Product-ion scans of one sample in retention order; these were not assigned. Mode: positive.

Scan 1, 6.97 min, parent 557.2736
Mass|abundance
557.2741|100
555.2608|8
555.2106|57
537.2075|9
456.2039|7
455.2087|18
455.1566|7
437.1923|10
411.2177|14
395.1796|16
393.2101|12
361.1466|15
359.1562|7
354.1819|8
353.1726|19
351.1585|8
335.1665|13
319.1664|10
309.1859|8
295.1717|7
274.0712|31
273.0599|13
272.0544|76
266.1543|23
259.0498|10
255.1141|7
246.1332|7
244.0604|28
229.0817|7
219.0746|8
193.0983|7
185.1441|8
183.1157|8
162.0634|8
161.0607|28
157.0960|10

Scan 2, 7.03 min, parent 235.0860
Mass|abundance
235.0852|49
231.9313|10
231.7619|14
231.0879|6
228.9549|6
226.0862|21
224.0792|21
223.0566|7
217.1356|10
217.0817|15
216.9594|9
212.9702|9
212.0750|13
211.0695|15
203.0653|98
200.1201|8
195.9201|14
194.2079|12
194.0634|19
189.0695|7
187.0420|7
185.0419|11
184.0398|59
183.0821|8
178.1298|7
175.0335|100
166.0298|19
165.0655|6
163.0321|9
162.0472|8
155.0854|7
148.0175|6
141.9820|6
139.0222|12
128.0660|9
99.9864|13

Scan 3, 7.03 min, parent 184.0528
Mass|abundance
182.0490|100
179.0526|68
178.0534|46
177.9787|18
175.0275|24
173.8442|13
170.0376|64
166.0782|41
161.0323|43
160.9740|18
159.9690|26
156.1428|24
155.0835|28
152.0266|38
147.0354|16
117.9804|31
84.9582|37

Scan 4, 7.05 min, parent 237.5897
Mass|abundance
235.0873|35
227.0632|4
226.0832|11
224.0853|4
222.0737|3
215.0751|20
212.0680|15
204.0681|4
203.0641|65
194.0579|17
193.0466|9
191.2220|2
187.0436|4
185.0514|4
184.0813|3
184.0390|68
183.9848|2
183.0747|3
177.0306|2
175.2286|3
175.0336|100
168.0601|3
167.0885|3
166.0297|13
165.0267|2
161.0366|12
157.0207|2
155.0875|4
152.0335|3
129.0690|2
115.0549|2

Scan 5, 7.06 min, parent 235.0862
Mass|abundance
235.0871|94
233.0838|7
226.0726|6
224.0726|5
221.0768|8
219.0697|6
213.0531|8
212.0735|15
211.0299|5
210.8539|5
209.0203|5
207.0532|10
205.0585|6
203.7969|5
203.2198|6
203.0664|100
196.7706|6
194.0629|5
193.0541|7
188.0376|7
185.0582|11
184.0391|93
183.0711|5
182.0421|5
175.9394|6
175.0326|86
174.9875|5
168.9191|6
166.0257|9
161.1391|5
161.0365|6
159.0210|5
157.0272|5
129.0730|5

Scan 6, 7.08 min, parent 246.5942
Mass|abundance
241.0514|26
239.0227|7
235.0906|13
235.0603|9
234.0660|53
233.0857|9
231.9452|12
229.0846|29
226.0629|10
214.0637|8
213.0577|31
206.0900|9
205.0117|9
202.0424|11
199.0734|11
193.0588|14
193.0374|14
192.0605|8
190.0505|14
190.0232|13
189.0552|100
188.0428|11
187.0439|11
186.0257|13
177.0506|11
175.0699|8
175.0182|11
174.0110|12
166.0365|9
162.0399|15
161.0886|10
133.0620|10
131.0484|38
128.0620|8
115.0517|10
97.9650|9

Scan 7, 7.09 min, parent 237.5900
Mass|abundance
235.0850|46
235.0461|9
233.0833|16
226.0782|9
224.0805|29
221.0718|8
216.0625|9
215.0739|47
212.0727|30
211.0696|16
204.0648|10
203.2526|10
203.0632|100
198.2212|10
196.0463|10
194.0611|26
187.0468|7
184.0393|86
183.0754|15
176.0451|10
175.0336|93
166.0253|21
161.1299|7
157.0129|18
156.0428|8
154.0080|8
149.0175|9
139.0143|9
135.0411|9
130.0152|7
116.0072|9

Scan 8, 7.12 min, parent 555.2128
Mass|abundance
555.2098|99
552.2112|8
537.2085|6
520.1828|6
487.1391|4
484.9663|4
481.1815|4
464.1115|4
430.0777|5
354.1020|8
338.0953|5
324.1439|5
324.1135|7
310.1096|12
275.0742|15
274.0708|49
273.0592|22
272.0563|100
271.9885|4
270.0810|6
266.9899|4
266.1526|14
264.1373|4
258.0794|5
250.1223|4
248.1430|4
246.0675|4
245.0720|5
244.0615|37
231.0541|4
229.0938|4
219.0994|4
213.0470|5
208.1190|4
197.1161|4
194.0908|7

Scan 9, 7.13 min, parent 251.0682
Mass|abundance
251.0713|100
245.1157|4
238.0592|6
234.9376|11
234.1289|16
232.9399|8
229.0833|4
223.0418|7
218.7826|8
213.0109|6
210.0440|9
200.9413|6
197.0123|5
185.9379|13
176.9916|6
163.1532|7
149.9389|7
134.0908|4
133.1003|8
131.0466|7
98.9742|4
79.0556|9

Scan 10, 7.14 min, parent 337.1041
Mass|abundance
337.1091|100
335.1276|28
330.9502|8
330.0600|9
326.9211|5
325.1540|7
324.0722|5
316.0935|7
315.9429|6
315.0911|9
312.9156|7
309.0913|6
308.0878|34
307.1100|5
306.1107|6
305.6827|6
304.1612|6
304.0527|6
303.2244|9
292.1058|6
291.2088|7
287.0842|5
284.0866|18
283.0837|6
282.0747|29
281.0764|5
272.8804|5
266.0792|18
264.0909|5
239.0693|5
233.1165|7
229.0956|5
200.1010|6
177.0222|5
131.0827|5
84.9598|5

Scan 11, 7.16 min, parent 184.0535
Mass|abundance
182.0479|24
179.0442|43
178.9934|10
178.0546|18
177.9805|10
174.9734|16
172.0309|16
170.0412|100
169.9713|23
169.0511|21
164.0396|11
163.0343|21
162.0101|8
161.0390|46
159.9698|30
159.0469|12
157.9767|10
156.0499|26
155.0802|8
155.0631|9
154.0702|22
152.9479|10
152.0184|18
150.0388|11
141.9584|11
134.9608|11
133.9774|18
117.9802|8
115.9816|19
113.9666|8
85.9599|10

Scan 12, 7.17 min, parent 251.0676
Mass|abundance
251.0701|100
249.1818|8
249.1141|24
241.9276|12
241.8980|11
235.1328|7
234.9454|6
234.9122|9
232.1065|8
231.0984|7
229.9891|7
227.0112|7
223.0089|9
219.0596|9
218.1153|6
218.0749|4
214.1036|11
206.0981|7
204.9153|9
196.0900|11
196.0598|7
194.1336|7
192.9383|10
188.0642|7
186.0954|8
160.9164|11
147.0814|9
136.9366|9
103.0523|7

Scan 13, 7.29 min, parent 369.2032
Mass|abundance
369.2026|100
367.1620|4
351.6659|2
341.1189|2
340.1164|5
339.1402|2
324.1217|3
315.2103|3
313.0930|4
312.0861|7
310.0745|3
309.6902|2
308.0912|2
297.0702|2
296.0705|2
293.1667|2
287.0756|6
286.0716|18
272.0550|3
271.0494|2
268.9184|2
266.1173|2
258.0624|3
256.0670|2
239.0620|4
238.0587|2
233.0957|2
228.0746|2
226.0214|3
220.1087|2
165.1277|2
139.8766|2
122.0601|2
116.9806|2
108.0478|2
97.0629|2

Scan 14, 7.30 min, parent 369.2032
Mass|abundance
369.2041|100
367.1484|14
355.1277|13
343.0876|7
340.1215|15
337.0287|9
334.3066|7
325.0904|11
324.1794|7
324.1227|13
323.6938|7
323.1837|6
314.6796|7
312.0880|37
310.0751|13
308.0905|8
299.0793|9
298.0621|14
287.0796|14
286.0713|91
285.0588|9
281.8906|7
281.7182|6
281.1612|7
281.0418|6
277.1363|7
258.0737|8
256.0685|12
227.0571|7
223.0589|7
174.1064|6
170.0001|7
142.1715|6
134.0717|6
131.0015|7
93.0686|8

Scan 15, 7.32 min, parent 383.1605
Mass|abundance
383.1557|55
381.2783|79
381.2351|15
381.1634|88
363.2701|34
332.1910|22
331.1895|15
323.6906|37
323.1866|100
314.1832|41
305.6769|15
295.2403|27
275.0781|15
257.1338|16
252.1377|22
227.0970|15
225.1636|21
219.1153|19
218.1135|34
215.1385|15
213.0437|18
195.0539|40
187.1478|26
175.1455|16
171.1155|18
169.1072|18
166.0491|15
161.0942|20
159.1137|18
159.0353|22
152.0694|15
147.1130|18
135.0642|17
134.0599|73
133.1014|14
115.0538|20

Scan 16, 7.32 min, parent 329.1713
Mass|abundance
329.1702|100
327.1614|21
323.1732|6
315.6817|3
313.1341|4
308.0893|3
306.1069|5
305.7807|2
302.9290|3
300.6793|4
297.0558|2
288.1528|3
287.0683|5
286.1155|2
279.0980|3
272.0988|3
271.0928|8
263.9026|3
254.1452|4
243.1120|2
243.0242|3
242.7362|4
242.0941|3
239.2426|3
239.0708|10
231.0543|5
217.0879|3
211.0761|3
204.0798|2
203.0308|2
189.0262|3
156.0579|3
144.0921|3
130.0703|3
109.0256|5
95.0855|3

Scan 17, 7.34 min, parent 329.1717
Mass|abundance
329.1730|100
327.1582|75
323.6871|14
316.6770|9
316.2025|8
307.1924|9
299.1392|7
298.1130|14
297.1116|8
296.7507|13
287.0581|8
285.1038|8
278.2062|7
270.0855|9
261.1876|11
260.9100|7
260.1016|7
259.0931|8
253.0859|13
243.1312|9
241.9365|7
239.0745|12
233.1236|8
232.9369|8
229.0891|11
221.0860|12
217.0472|8
211.0698|17
186.0677|7
175.1499|13
169.1044|8
157.0204|8
121.0664|6
107.0713|7
101.0753|10
81.0313|17

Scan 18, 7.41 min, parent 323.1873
Mass|abundance
323.1863|50
314.1970|32
314.1443|22
308.0791|23
307.0815|26
305.1167|19
299.0893|30
294.0759|26
293.6790|20
292.1098|19
290.0828|19
284.1464|20
283.3178|21
281.1194|31
281.0751|100
277.0631|19
268.1725|21
268.0610|33
263.1458|44
259.0732|25
255.1478|19
255.0618|24
252.1425|35
252.0240|23
251.0913|27
241.0553|21
237.1044|29
215.1632|23
215.0585|20
213.0557|29
202.1673|23
199.0140|21
193.0067|24
189.1616|23
147.1187|27
97.1019|33

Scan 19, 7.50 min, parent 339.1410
Mass|abundance
337.2766|10
337.1027|100
337.0366|12
330.1278|9
323.1597|25
317.0811|8
315.8517|8
310.0675|10
307.2052|10
307.1097|11
303.1925|7
295.9198|8
289.1418|8
270.1172|9
263.0937|10
247.0454|9
242.0836|7
235.1156|10
234.0998|15
218.0712|19
211.1269|10
202.0952|8
200.0588|13
198.0912|10
196.1577|8
195.0519|34
192.0892|7
191.0895|13
181.9544|8
177.0423|32
175.0735|8
169.0991|11
166.0994|8
144.0070|10
135.1174|8
95.0139|12

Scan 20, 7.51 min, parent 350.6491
Mass|abundance
349.1408|22
313.1776|12
311.1332|7
307.1790|7
307.1180|11
297.1804|8
285.1287|13
257.0963|9
256.0884|8
253.1205|8
247.0823|17
243.1000|7
241.0798|19
238.0926|7
234.0933|15
225.0890|7
223.0780|12
220.0814|8
218.0693|100
213.0659|8
208.1230|7
205.1005|10
204.0972|7
200.0596|25
199.0717|8
195.0522|85
182.0456|10
181.0997|7
177.0431|56
175.0714|8
159.0325|24
155.0849|8
143.0866|7
141.0216|12
119.0862|8
95.0490|16

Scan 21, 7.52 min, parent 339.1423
Mass|abundance
337.2333|7
337.1061|100
325.1065|9
319.2327|11
317.0647|8
316.1292|9
315.1046|8
315.0440|7
311.0738|10
309.1411|8
309.0817|8
307.0787|7
306.1481|7
303.0438|9
298.0770|8
288.8896|9
287.1689|8
283.1046|9
280.8995|7
271.7952|10
266.0385|7
265.0926|10
260.0600|7
259.1008|7
243.0762|8
241.0692|7
218.0661|7
201.1709|8
199.0279|10
195.0568|12
178.0737|8
177.0407|23
155.0828|7
127.0510|13
107.0842|7
80.9493|7

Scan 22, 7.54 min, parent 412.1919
Mass|abundance
403.8636|7
402.1426|7
390.7442|10
387.0618|7
370.8751|9
351.1261|6
332.8674|8
321.3658|5
319.0640|5
315.1070|8
312.1533|10
310.1169|6
287.2987|5
276.0081|6
264.1341|6
247.1144|6
230.0863|17
229.0869|100
215.0603|6
214.0609|13
213.0562|12
211.0742|9
201.0843|6
187.0350|9
185.1165|8
184.1123|59
184.0858|9
182.0917|7
173.0964|7
161.1345|7
155.0836|5
154.0613|9
153.0699|6
139.1082|5
131.0518|12
107.0826|5

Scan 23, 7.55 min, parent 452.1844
Mass|abundance
452.1853|100
440.7121|4
439.1792|6
438.1675|7
437.1624|9
428.2184|4
424.6927|5
422.1378|8
409.2046|4
408.1546|4
400.8712|5
394.1097|6
388.8875|5
387.8322|4
380.1309|4
378.1968|5
364.1158|7
362.8838|4
357.0877|4
303.0520|4
229.0942|5
209.1157|9
208.1085|9
207.1037|5
206.0928|4
199.0388|6
196.1043|6
194.0950|12
184.1094|5
183.1032|19
182.0988|6
181.0857|11
169.0866|6
168.0801|13
167.0692|8
147.1145|4

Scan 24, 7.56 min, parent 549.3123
Mass|abundance
549.3091|15
531.3069|8
526.9912|5
492.3244|14
491.3169|13
469.3319|5
432.0077|5
399.2812|6
398.2713|17
397.2740|44
374.8615|5
351.2705|7
269.1725|7
268.1687|66
267.1573|21
266.1538|100
265.1137|7
251.1283|5
248.1424|10
238.1566|5
235.1322|5
234.1282|7
227.1320|5
220.1164|6
212.1089|12
200.1047|9
198.1296|9
197.1415|6
196.1107|26
182.0943|12
181.0906|13
177.1132|5
162.1366|5
159.1162|8
135.1248|5
123.1153|6

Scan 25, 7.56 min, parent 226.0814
Mass|abundance
220.9351|9
214.0569|37
213.0564|100
211.9538|17
208.0445|19
206.1068|17
204.9650|17
203.0576|13
201.0881|12
201.0513|30
189.0540|11
187.0406|86
187.0138|8
186.9571|27
185.0551|14
184.9666|32
184.2073|15
175.0378|76
172.0502|13
171.0428|11
161.0597|22
159.0451|52
153.0693|15
147.0432|44
145.1004|14
143.0009|17
131.0473|17
129.0729|27
128.0614|12
117.0261|7
115.0575|17
98.9765|40
81.0713|9

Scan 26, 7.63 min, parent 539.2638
Mass|abundance
539.2625|100
507.4791|13
437.1974|24
419.1845|34
401.1635|10
393.2090|25
391.1879|10
375.1981|21
363.1931|11
362.1828|9
361.1801|9
345.1789|13
332.1487|9
330.1723|10
313.1453|17
307.1943|9
299.0856|12
281.0747|16
277.1220|12
272.0532|14
251.1822|10
244.0601|13
229.0889|10
223.1497|15
221.1351|14
213.1250|12
209.1351|9
201.0537|10
189.0539|12
185.1331|32
171.1159|27
171.0825|15
161.0574|26
159.1200|10
147.1157|12
95.0116|13

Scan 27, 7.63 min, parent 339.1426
Mass|abundance
337.1068|100
324.0943|9
316.1867|6
316.1482|6
315.0971|6
311.1376|5
310.1609|6
299.1023|5
299.0437|6
297.0916|5
296.9211|7
281.9136|5
267.0893|5
258.1056|11
251.0711|6
232.9455|5
232.1360|5
230.0928|6
229.0892|5
223.1446|6
223.0648|5
222.0362|7
218.0725|15
217.0371|6
216.0190|5
210.8979|6
209.0185|5
195.0507|7
187.0329|7
177.0474|12
175.1121|5
174.9364|5
165.0632|7
133.0615|6
123.0823|5
95.0464|6

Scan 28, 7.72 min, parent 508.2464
Mass|abundance
508.2420|7
506.1889|8
505.1855|8
446.1241|6
436.1879|17
373.0989|9
307.1887|9
299.0881|8
287.1270|10
281.0777|22
268.1682|7
267.1594|11
266.1544|100
266.0874|14
265.0836|67
264.1377|10
260.1089|6
257.0803|9
255.0993|10
245.0831|7
238.1612|18
236.1441|6
233.1156|7
229.0828|6
223.1374|7
223.0993|8
222.1261|12
208.1116|8
203.0659|6
203.0357|10
193.0899|7
189.0542|17
183.1044|6
182.0965|9
181.0863|7
168.0800|9

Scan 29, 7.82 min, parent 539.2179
Mass|abundance
539.2184|99
523.2092|2
522.2115|13
521.2073|30
498.4864|2
495.3503|1
481.1758|4
423.1371|1
338.1033|3
325.0883|1
324.0811|2
298.0725|1
275.0768|2
274.0694|17
273.0596|19
272.0559|100
258.0773|2
251.1628|5
250.1587|28
249.1503|3
248.1406|2
245.0645|8
244.0605|45
235.1325|2
234.1287|7
233.1236|3
232.1127|2
230.0392|1
229.0386|2
220.1127|1
218.0942|3
208.1082|1
202.0460|1
201.0415|4
194.0934|2
181.0889|1

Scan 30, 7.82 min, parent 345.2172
Mass|abundance
345.2199|100
343.2225|12
343.1574|6
327.1864|9
326.1100|8
326.0042|7
315.1528|7
313.0758|7
306.6876|12
277.2144|7
273.1721|13
266.0155|8
261.1861|15
259.0663|6
257.0550|8
251.1044|15
245.1526|6
244.1857|7
243.1717|13
233.0930|19
233.0603|7
209.0039|11
189.0337|7
187.0616|8
163.0769|10
163.0066|8
159.0308|7
157.0145|8
138.9772|8
136.9289|11
123.0394|11
122.9706|9
121.0693|10
120.9677|21
95.0752|7

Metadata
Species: Citrus sinensis
Mass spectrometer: maXis 4G
Preparation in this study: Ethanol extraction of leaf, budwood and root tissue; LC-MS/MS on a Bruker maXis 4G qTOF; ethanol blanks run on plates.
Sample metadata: setting: orchard grove; genotype: rootstock Swingle; strain: Valencia scion; extract: ethanol; disease rating: 3.5; material: Roots
Study: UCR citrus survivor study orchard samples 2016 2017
